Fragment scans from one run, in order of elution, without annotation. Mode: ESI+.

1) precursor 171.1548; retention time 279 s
    72.0466	100
    171.1544	99
    89.0737	80
    83.0880	30
    55.0562	29
    148.9819	15
    111.0844	10
    125.1000	10
    89.9427	9
    130.9702	6
    93.0726	6
    69.0722	5
    136.9636	5
    107.0889	5
    153.0958	4
    79.0566	4

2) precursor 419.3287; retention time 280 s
    71.0878	100
    149.0280	81
    57.0719	54
    85.1038	47
    127.1520	7
    376.1647	5
    393.4445	4
    95.0881	4
    122.0342	4
    230.8802	4
    211.7701	4
    296.7010	4
    70.1000	4
    113.0807	4

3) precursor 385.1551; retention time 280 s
    180.1075	100
    303.1797	37
    124.0796	25
    120.0845	7
    138.0956	7
    121.0922	3
    162.0966	3
    96.0838	3
    243.1559	2
    81.0723	2
    134.1007	2

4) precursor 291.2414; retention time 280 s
    255.2185	100
    81.0724	40
    273.2295	38
    107.0889	34
    105.0731	17
    159.1217	16
    291.2410	15
    79.0566	14
    145.1055	13
    93.0729	13
    95.0885	13
    173.1376	13
    109.1048	12
    147.1212	10
    166.0915	10
    119.0894	9
    199.1546	9
    121.1048	8

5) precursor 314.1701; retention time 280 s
    126.0953	100
    83.0881	69
    268.1051	49
    55.0562	42
    314.1696	22
    296.1582	19
    278.1464	12
    236.1353	12
    212.1136	7
    286.1151	7
    196.1393	5
    250.1521	5
    184.1188	3
    101.0266	3
    208.1391	2
    194.1231	2
    55.0197	2
    55.9311	2

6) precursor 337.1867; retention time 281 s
    164.0757	100
    182.0869	86
    136.0800	57
    124.0796	20
    96.0837	5

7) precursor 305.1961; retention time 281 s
    180.1075	100
    138.0956	14
    166.0913	13
    120.0846	12
    305.1942	12
    124.0797	9
    95.0885	8
    108.0842	8
    121.0925	8
    245.1725	8
    67.0564	5
    287.1488	5
    83.0881	4
    162.0970	4
    55.0563	4
    136.0798	3
    126.0951	3
    245.1360	3

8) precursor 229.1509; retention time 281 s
    229.1505	100
    147.1214	65
    81.0724	33
    165.1325	31
    105.0733	21
    119.0893	20
    91.0570	19
    123.1206	18
    175.1171	18
    121.1050	14
    157.1061	14
    67.0564	12
    193.1286	9
    107.0891	9
    97.0677	8
    69.0721	8
    109.0681	8
    95.0883	7

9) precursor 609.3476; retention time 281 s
    466.2485	100
    591.3356	87
    343.1751	26
    344.1838	23
    299.1474	23
    467.2542	21
    468.2601	17
    348.2172	16
    394.2247	15
    609.3450	15
    271.1526	15
    359.1698	13
    285.1672	13
    211.1300	13
    301.1634	12
    271.1164	11
    438.2158	10
    212.1361	9

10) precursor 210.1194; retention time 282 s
    124.0796	100
    210.1190	37
    164.1121	19
    192.1076	12
    95.0884	9
    96.0838	8
    123.0843	7
    165.0960	7
    110.0635	6
    167.0993	5
    122.1003	4
    168.1069	4
    140.1112	3
    137.1001	3
    67.0565	3
    79.0566	3
    125.0874	3
    138.0958	2

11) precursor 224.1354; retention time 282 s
    224.1350	100
    93.0728	67
    165.0598	42
    121.0687	20
    79.0567	18
    91.0570	16
    58.0672	15
    73.0670	9
    119.0529	9
    60.0829	8
    105.0481	4
    95.0520	4
    113.9673	4
    200.9785	3
    103.0575	3
    155.9795	3
    77.0409	2
    159.9737	2

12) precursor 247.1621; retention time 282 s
    229.1504	100
    147.1214	55
    81.0724	31
    165.1326	25
    119.0892	19
    91.0569	18
    105.0732	17
    175.1171	17
    123.1208	16
    67.0565	15
    157.1060	14
    193.1286	13
    121.1047	11
    97.0677	9
    93.0728	9
    129.0737	6
    95.0884	6
    109.0681	6

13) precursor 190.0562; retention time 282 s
    162.0600	100
    190.0557	54
    144.0488	16
    116.0532	12

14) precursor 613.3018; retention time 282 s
    462.2809	100
    126.0260	63
    480.2924	49
    498.3018	39
    337.2616	33
    319.2527	19
    209.1390	19
    516.3166	19
    213.1699	15
    208.0705	14
    119.0895	13
    199.1543	12
    105.0731	12
    227.1498	12
    81.0723	11
    159.1219	11
    157.1061	11
    145.1058	11

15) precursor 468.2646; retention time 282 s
    344.1834	100
    468.2631	70
    285.1687	47
    343.1754	18
    211.1291	16
    271.1521	12
    212.1376	11
    225.1454	10
    269.1374	8
    270.1452	7
    120.0849	5
    283.1522	5
    110.0749	5
    121.0927	4
    197.1145	4
    164.0761	4
    108.0840	3
    179.0992	3

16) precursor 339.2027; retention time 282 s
    164.0756	100
    182.0869	72
    136.0799	60
    83.0882	5
    126.0958	5
    55.0562	4

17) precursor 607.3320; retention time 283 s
    359.1708	100
    482.2436	40
    358.1608	26
    331.1747	26
    271.1526	24
    464.2295	18
    589.3188	17
    483.2482	15
    607.3247	12
    226.1165	11
    330.1676	10
    299.1493	10
    110.0637	9
    152.0748	9
    346.2011	8
    180.1076	8
    120.0844	8
    211.1293	7

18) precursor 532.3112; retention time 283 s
    126.0259	100
    478.2766	55
    335.2477	38
    496.2882	27
    208.0700	23
    460.2650	23
    353.2590	22
    95.0885	21
    514.2978	15
    81.0723	13
    157.1059	12
    119.0890	12
    55.0562	12
    159.1214	10
    211.1548	9
    145.1055	9
    93.0726	9
    143.0900	9

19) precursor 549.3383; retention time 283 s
    126.0260	100
    496.2882	75
    478.2766	50
    335.2465	22
    460.2649	19
    95.0885	18
    159.1218	15
    105.0732	15
    353.2573	14
    514.2933	13
    532.3087	12
    145.1056	12
    119.0893	12
    147.1212	12
    121.1052	11
    157.1062	10
    93.0728	10
    211.1539	9

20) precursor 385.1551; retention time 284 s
    180.1074	100
    303.1794	40
    182.0868	32
    164.0757	29
    124.0796	25
    136.0799	15
    165.0792	8
    183.0905	7
    138.0957	7
    120.0850	5
    162.0965	4
    96.0839	4
    137.0833	3
    121.0925	3
    183.1227	3
    265.2006	3
    301.2245	2
    243.1570	2

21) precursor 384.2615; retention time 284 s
    164.0757	100
    182.0869	88
    136.0800	41
    180.1074	16
    265.2026	10
    301.2256	9
    313.2266	7
    303.1798	7
    295.2164	6
    155.0903	6
    124.0795	6
    183.1227	5
    349.2476	3
    331.2364	3
    157.1062	3
    209.1392	3
    277.2036	2
    197.1392	2

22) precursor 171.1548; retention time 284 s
    72.0466	100
    171.1544	93
    89.0737	90
    83.0880	35
    55.0563	23
    111.0837	12
    148.9817	11
    125.1003	6
    100.1153	5
    89.9425	4
    163.8023	4
    129.0087	4
    85.9735	3

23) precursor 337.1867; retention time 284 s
    164.0757	100
    182.0869	84
    136.0800	49
    124.0796	20
    96.0836	5

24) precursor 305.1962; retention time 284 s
    180.1075	100
    138.0957	16
    166.0912	14
    305.1945	12
    120.0844	11
    124.0797	9
    95.0884	8
    121.0924	8
    245.1724	7
    108.0841	6
    83.0881	6
    162.0962	5
    67.0564	4
    55.0562	4
    287.1468	3
    164.0760	3
    245.1353	3
    168.1069	2

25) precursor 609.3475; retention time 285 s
    466.2478	100
    591.3358	86
    359.1708	42
    299.1480	27
    485.2657	23
    484.2589	21
    344.1833	20
    343.1765	20
    467.2560	19
    331.1750	19
    152.0752	15
    166.0913	13
    360.1782	13
    394.2263	13
    348.2180	12
    468.2632	12
    211.1293	11
    271.1524	10

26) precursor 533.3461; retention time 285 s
    126.0259	100
    462.2811	86
    480.2928	31
    159.1217	24
    337.2636	17
    95.0885	13
    147.1213	13
    93.0728	13
    208.0703	12
    119.0892	12
    81.0724	12
    105.0732	11
    498.3033	11
    161.1374	11
    108.0146	10
    55.0562	10
    133.1058	9
    145.1060	9

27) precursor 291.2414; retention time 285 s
    255.2187	100
    81.0724	51
    107.0889	37
    273.2296	32
    159.1222	24
    105.0733	24
    166.0916	24
    93.0729	22
    95.0886	19
    145.1057	16
    121.1051	15
    67.0565	15
    79.0567	14
    109.1050	14
    173.1377	14
    131.0895	13
    147.1213	12
    135.1212	11

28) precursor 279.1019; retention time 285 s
    279.1015	100
    149.0280	57
    219.0636	35
    201.0526	22
    204.0497	14
    124.0907	13
    108.0478	11
    92.0522	10
    156.0164	5
    91.0568	3
    117.0735	3
    173.0574	3
    81.0722	3
    65.0406	3
    67.0566	3
    77.0406	2
    114.9422	2
    196.9710	2

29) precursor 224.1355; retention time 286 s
    224.1349	100
    93.0728	72
    165.0597	40
    79.0566	26
    121.0686	22
    91.0570	17
    58.0671	12
    119.0530	9
    60.0828	7
    113.9669	5
    95.0521	5
    177.9614	3
    155.9793	3
    103.0574	3
    77.0408	3
    200.9783	3
    73.0672	2
    126.0257	2

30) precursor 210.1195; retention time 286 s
    124.0796	100
    210.1191	47
    164.1120	18
    192.1078	12
    123.0841	11
    95.0884	10
    96.0837	9
    168.1071	5
    110.0637	5
    167.0995	5
    140.1112	4
    138.0961	4
    67.0561	4
    165.0951	3
    173.1025	3
    111.0715	3
    95.8920	3
    93.9995	3

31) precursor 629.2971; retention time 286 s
    478.2770	100
    126.0260	48
    496.2848	32
    514.2979	26
    307.2512	18
    532.3089	14
    197.1382	13
    107.0889	13
    171.1212	13
    159.1214	11
    105.0732	11
    119.0890	11
    253.2035	10
    145.1059	10
    460.2678	10
    93.0732	9
    227.1860	9
    143.0897	9

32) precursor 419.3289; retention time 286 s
    71.0878	100
    149.0278	82
    57.0719	50
    85.1037	50
    287.1006	10
    295.1475	9
    127.1523	8
    167.0393	8
    407.8324	5
    188.9305	5
    186.1831	5
    93.0365	5
    353.3434	5
    191.0905	4
    127.1649	4
    66.0908	4
    97.9589	4

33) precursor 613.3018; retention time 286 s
    462.2812	100
    126.0258	85
    480.2925	66
    498.3043	53
    337.2625	39
    209.1391	28
    319.2521	23
    199.1538	17
    227.1504	16
    159.1217	15
    145.1058	14
    516.3141	14
    107.0887	13
    157.1058	12
    119.0894	12
    185.1382	11
    133.1052	11
    171.1218	11

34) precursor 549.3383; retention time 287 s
    126.0259	100
    478.2762	59
    496.2878	58
    460.2646	28
    514.3004	27
    335.2466	20
    353.2581	13
    119.0894	11
    95.0884	11
    145.1059	10
    93.0727	10
    159.1216	9
    157.1064	9
    208.0703	8
    227.1494	8
    131.0895	8
    211.1549	8
    147.1215	8

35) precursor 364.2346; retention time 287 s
    148.0802	100
    166.0914	85
    319.1747	47
    194.0872	38
    301.1635	32
    273.1679	17
    106.0683	9
    134.0643	9
    291.1791	7
    132.0850	6
    124.0793	6
    135.0723	5
    176.0762	5
    231.1562	3
    149.0881	3
    136.0799	3
    259.1523	2
    69.0720	2

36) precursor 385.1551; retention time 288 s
    180.1075	100
    303.1795	37
    124.0796	25
    164.0757	19
    182.0869	18
    138.0955	8
    183.0902	7
    120.0847	7
    136.0800	5
    121.0926	4
    165.0786	4
    259.1406	3
    162.0962	3
    136.1164	3
    81.0724	2
    313.2267	2
    96.0834	2
    79.0567	2

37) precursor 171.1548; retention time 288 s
    72.0467	100
    89.0737	88
    171.1544	75
    83.0880	26
    55.0563	23
    148.9815	10
    111.0838	7
    125.1003	4
    89.9427	4
    149.8569	3

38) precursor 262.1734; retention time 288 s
    227.1348	100
    111.0475	45
    191.1126	34
    181.1280	33
    163.1169	29
    209.1237	24
    111.0840	13
    83.0517	13
    153.1322	12
    67.0564	11
    135.1208	10
    145.1059	8
    93.0728	8
    121.1051	7
    109.1046	7
    127.0793	6
    81.0723	6
    99.0834	6

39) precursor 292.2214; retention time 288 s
    99.0471	100
    71.0513	64
    117.0583	64
    239.1709	45
    221.1604	40
    87.0468	37
    115.0426	28
    95.0885	25
    123.0843	23
    67.0564	22
    69.0720	19
    139.0795	19
    175.1529	16
    81.0723	15
    93.0729	13
    119.0891	12
    71.0877	12
    105.0731	11

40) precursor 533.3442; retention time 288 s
    480.2921	100
    126.0258	98
    462.2821	48
    159.1218	20
    337.2624	19
    119.0891	12
    133.1053	12
    147.1213	12
    107.0886	11
    105.0732	11
    81.0723	11
    145.1058	11
    208.0704	10
    95.0884	10
    498.3016	9
    161.1378	9
    319.2533	9
    157.1056	8

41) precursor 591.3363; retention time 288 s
    591.3352	100
    344.1835	96
    343.1749	74
    285.1679	34
    211.1296	20
    225.1456	18
    164.0756	17
    136.0797	14
    467.2576	14
    271.1516	10
    283.1522	10
    212.1376	8
    180.1075	8
    270.1454	8
    468.2640	6
    269.1360	6
    81.0722	6
    166.0915	5

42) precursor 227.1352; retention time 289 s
    111.0475	100
    83.0517	50
    181.1278	45
    163.1169	40
    153.1321	37
    67.0563	29
    191.1128	29
    111.0837	27
    55.0199	22
    227.1343	21
    81.0724	20
    93.0726	20
    135.1207	19
    121.1052	18
    107.0888	17
    145.1057	16
    123.0844	16
    79.0567	15

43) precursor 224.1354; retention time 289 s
    224.1349	100
    93.0728	66
    165.0597	37
    79.0567	24
    121.0687	22
    91.0571	15
    58.0671	15
    119.0529	9
    60.0828	8
    95.0521	6
    103.0574	4
    105.0478	3
    141.9630	3
    113.9673	3
    200.9791	2
    155.9795	2
    53.0405	2
    126.0254	2

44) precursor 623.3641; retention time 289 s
    466.2485	100
    591.3360	68
    299.1492	21
    343.1758	19
    348.2160	19
    467.2549	16
    180.1072	15
    344.1837	13
    468.2633	11
    335.2094	10
    271.1153	10
    301.1635	10
    285.1675	9
    211.1285	8
    438.2129	8
    271.1520	7
    108.0846	6
    394.2221	6

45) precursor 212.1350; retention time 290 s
    126.0953	100
    83.0880	93
    55.0562	67
    212.1346	57
    194.1238	46
    138.1320	19
    152.1116	14
    166.1278	14
    124.1164	13
    97.1041	9

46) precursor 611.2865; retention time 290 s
    478.2764	100
    126.0260	97
    335.2473	75
    514.3017	65
    460.2657	55
    496.2899	34
    209.1392	30
    208.0701	30
    317.2358	22
    199.1540	20
    235.1556	19
    531.3298	19
    227.1506	15
    55.0561	14
    185.1388	14
    157.1062	13
    95.0885	13
    169.1065	13

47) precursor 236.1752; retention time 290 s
    104.0738	100
    236.1736	45
    56.0515	32
    86.0991	29
    133.1085	17
    105.0763	16
    171.1251	14
    87.1023	11
    107.0553	8
    171.1024	7
    58.0669	6

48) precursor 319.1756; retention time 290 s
    148.0802	100
    166.0914	89
    194.0871	41
    273.1678	24
    301.1638	21
    106.0684	15
    134.0642	12
    176.0760	7
    319.1743	7
    124.0796	6
    135.0719	6
    132.0850	5
    291.1794	5
    149.0879	4
    136.0798	3
    120.0843	3
    107.0763	3
    108.0843	3

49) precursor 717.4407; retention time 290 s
    70.0673	100
    86.0990	76
    120.0845	74
    229.1616	74
    185.1706	39
    72.0830	37
    213.1663	28
    489.2857	26
    277.1267	16
    360.2384	11
    461.2888	8
    132.1061	7
    181.1026	5
    209.0982	5
    249.1313	5
    340.1970	4
    717.4404	3
    84.0469	3

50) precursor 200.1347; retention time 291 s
    126.0953	100
    200.1344	44
    83.0881	43
    128.9547	30
    55.0562	21
    55.9364	16
    146.9659	14
    135.9496	10
    153.9609	8
    158.9659	7
    69.0357	5
    176.9773	5
    74.0987	5
    114.9751	4
    90.9506	4
    107.9536	3
    88.9712	3
    125.9653	3

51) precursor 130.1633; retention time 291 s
    130.1631	100
    88.1148	57
    87.0068	11
    57.0719	6
    74.0987	6
    74.0260	3
    78.0010	2
    86.0989	2
    113.9673	1
    84.0834	1

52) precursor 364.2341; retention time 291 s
    148.0802	100
    166.0914	93
    319.1750	57
    301.1638	41
    194.0872	40
    273.1681	19
    106.0683	8
    134.0642	8
    124.0798	6
    291.1787	6
    176.0757	6
    135.0718	5
    149.0883	4
    259.1518	4
    132.0849	3
    107.0763	3
    81.0722	3
    93.0727	3

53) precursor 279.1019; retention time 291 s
    279.1015	100
    149.0279	53
    219.0638	34
    201.0524	22
    204.0500	13
    124.0910	12
    108.0478	9
    92.0524	6
    156.0167	5
    57.0719	3
    124.0807	3
    173.0565	3
    105.0734	3
    119.0892	2
    121.0316	2
    95.0632	2

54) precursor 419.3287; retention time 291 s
    149.0280	100
    71.0878	98
    57.0719	55
    85.1038	48
    287.0991	10
    167.0386	7
    121.0318	5
    127.1521	4
    77.9514	4

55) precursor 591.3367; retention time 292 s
    343.1755	100
    591.3354	34
    136.0800	20
    164.0757	18
    211.1295	8
    225.1455	7
    466.2476	7
    344.1832	5
    180.1075	5
    467.2557	4
    283.1529	4
    269.1365	4
    285.1684	2

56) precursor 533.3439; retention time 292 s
    126.0259	100
    480.2919	61
    462.2807	45
    337.2629	17
    159.1220	15
    498.3047	14
    145.1056	11
    95.0884	10
    119.0896	9
    161.1378	9
    105.0732	9
    107.0890	9
    147.1210	9
    133.1053	9
    81.0724	9
    319.2507	8
    108.0148	7
    199.1544	7

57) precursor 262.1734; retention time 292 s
    227.1347	100
    111.0476	49
    181.1280	36
    191.1125	34
    163.1168	29
    209.1237	22
    83.0517	19
    153.1323	16
    111.0841	15
    67.0564	12
    135.1207	11
    81.0724	8
    109.1048	8
    93.0726	7
    173.1012	7
    145.1054	7
    107.0888	6
    121.1048	5

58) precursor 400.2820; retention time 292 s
    329.2210	100
    347.2325	93
    253.2024	65
    271.2139	56
    254.2109	49
    159.1217	30
    161.1377	25
    147.1213	23
    283.2148	19
    133.1054	19
    131.0895	18
    157.1062	16
    145.1057	15
    107.0890	13
    171.1223	13
    121.1048	12
    273.2297	12
    81.0722	11

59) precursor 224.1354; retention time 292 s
    224.1350	100
    93.0728	73
    165.0596	36
    121.0685	20
    79.0567	19
    91.0571	19
    58.0671	14
    60.0828	9
    119.0532	8
    95.0521	6
    113.9672	3
    200.9788	3
    105.0480	3
    155.9796	2
    159.9743	2
    77.0409	2
    53.0405	2
    103.0574	2

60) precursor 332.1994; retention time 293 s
    81.0724	100
    255.1667	87
    219.1445	86
    315.1721	84
    95.0884	72
    237.1559	60
    173.1379	54
    93.0728	54
    191.1492	41
    79.0565	40
    67.0564	38
    332.1996	36
    201.1333	35
    107.0889	34
    131.0896	31
    149.1368	29
    159.1216	29
    135.0847	25

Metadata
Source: Mus musculus
MS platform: Q Exactive
Dataset: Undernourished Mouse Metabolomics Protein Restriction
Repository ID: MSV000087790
